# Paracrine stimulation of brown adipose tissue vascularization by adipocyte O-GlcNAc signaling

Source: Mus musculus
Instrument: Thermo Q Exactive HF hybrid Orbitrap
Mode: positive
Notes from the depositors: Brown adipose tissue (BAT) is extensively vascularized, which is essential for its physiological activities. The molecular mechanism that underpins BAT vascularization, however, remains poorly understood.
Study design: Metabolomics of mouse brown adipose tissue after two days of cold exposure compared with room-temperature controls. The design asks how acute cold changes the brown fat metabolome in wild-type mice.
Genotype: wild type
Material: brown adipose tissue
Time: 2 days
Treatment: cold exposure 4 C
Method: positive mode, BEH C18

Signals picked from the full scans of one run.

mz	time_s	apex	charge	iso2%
341.187	575	3.4e5	-	-
439.255	575	3.4e5	-	-
259.631	575	3.9e6	2	-
321.241	575	2.7e6	1	-
267.617	575	2.7e6	2	-
520.306	575	1.7e6	2	-
197.120	575	1.5e6	-	-
267.119	575	1.3e6	-	-
246.230	575	9.9e5	-	-
444.756	575	9.9e5	2	-
281.247	575	8.8e5	-	-
466.535	575	7.7e5	-	-
409.204	575	7.5e5	-	-
560.312	575	7.0e5	-	-
374.258	575	6.8e5	-	-
268.637	575	6.7e5	-	-
439.237	575	6.3e5	-	-
428.781	575	6.0e5	-	-
268.618	575	4.9e5	-	-
398.744	576	3.7e6	2	-
393.240	576	2.1e6	1	-
959.609	576	1.6e6	1	-
436.770	576	1.5e6	2	-
572.371	576	1.4e6	-	-
499.283	576	1.4e6	2	-
419.767	576	1.1e6	2	-
120.075	576	9.1e5	-	-
507.269	576	7.3e5	-	-
120.077	576	6.7e5	-	-
94.315	576	6.6e5	-	-
390.755	576	5.4e5	-	-
400.342	576	5.2e5	-	-
339.289	576	4.9e5	-	-
94.316	576	4.7e5	-	-
361.292	576	4.2e5	-	-
301.201	576	3.2e6	1	14
540.536	576	1.5e6	-	-
518.322	576	1.3e6	1	-
594.353	576	9.3e5	-	-
375.250	576	8.9e5	1	66
542.323	576	4.8e5	-	-
406.231	576	4.2e5	-	-
332.154	577	3.0e6	1	68
300.290	577	2.5e6	1	-
322.271	577	2.2e6	-	-
337.147	577	1.9e6	1	13
530.325	577	1.9e6	-	-
532.338	577	1.4e6	-	-
261.221	577	1.4e6	-	-
595.404	577	1.3e6	1	-
271.274	577	1.3e6	1	-
290.245	577	1.2e6	-	-
317.187	577	1.1e6	-	-
140.068	577	1.0e6	-	-
210.110	577	9.8e5	-	-
331.156	577	7.8e5	-	-
123.117	577	5.2e5	-	-
494.325	577	4.6e5	-	-
223.169	577	3.5e5	-	-
243.211	577	3.4e5	-	-
323.196	578	4.1e6	1	-
256.040	578	6.7e5	-	-
266.173	578	6.2e5	-	-
545.389	578	6.2e5	-	-
502.327	578	3.5e6	1	-
299.189	578	1.8e6	1	-
267.163	578	1.8e6	1	-
90.091	578	1.5e6	-	-
315.162	578	1.4e6	1	38
324.162	578	1.3e6	-	-
285.174	578	1.2e6	-	-
315.238	578	7.3e5	-	-
200.165	578	6.8e5	-	-
380.277	578	6.6e5	-	-
283.135	578	6.5e5	-	-
313.169	578	6.2e5	-	-
566.346	578	5.9e5	-	-
169.120	578	5.8e5	-	-
314.165	578	5.7e5	-	-
326.162	578	5.0e5	-	-
347.188	578	3.6e5	-	-
205.988	578	3.3e5	-	-
301.141	579	1.5e6	1	-
403.282	579	1.1e6	1	-
74.060	579	9.5e5	-	-
427.282	579	6.3e5	-	-
365.266	579	6.2e5	-	-
358.188	579	4.6e5	-	-
259.650	579	4.6e5	-	-
253.141	579	3.4e5	-	-
116.986	579	4.0e6	-	-
349.274	579	2.7e6	1	-
340.216	579	2.1e6	-	-
262.272	579	1.6e6	-	-
294.219	579	1.5e6	1	-
257.261	579	1.4e6	-	-
356.188	579	1.2e6	-	-
347.256	579	1.0e6	-	-
185.115	579	9.7e5	-	-
535.521	579	7.1e5	1	-
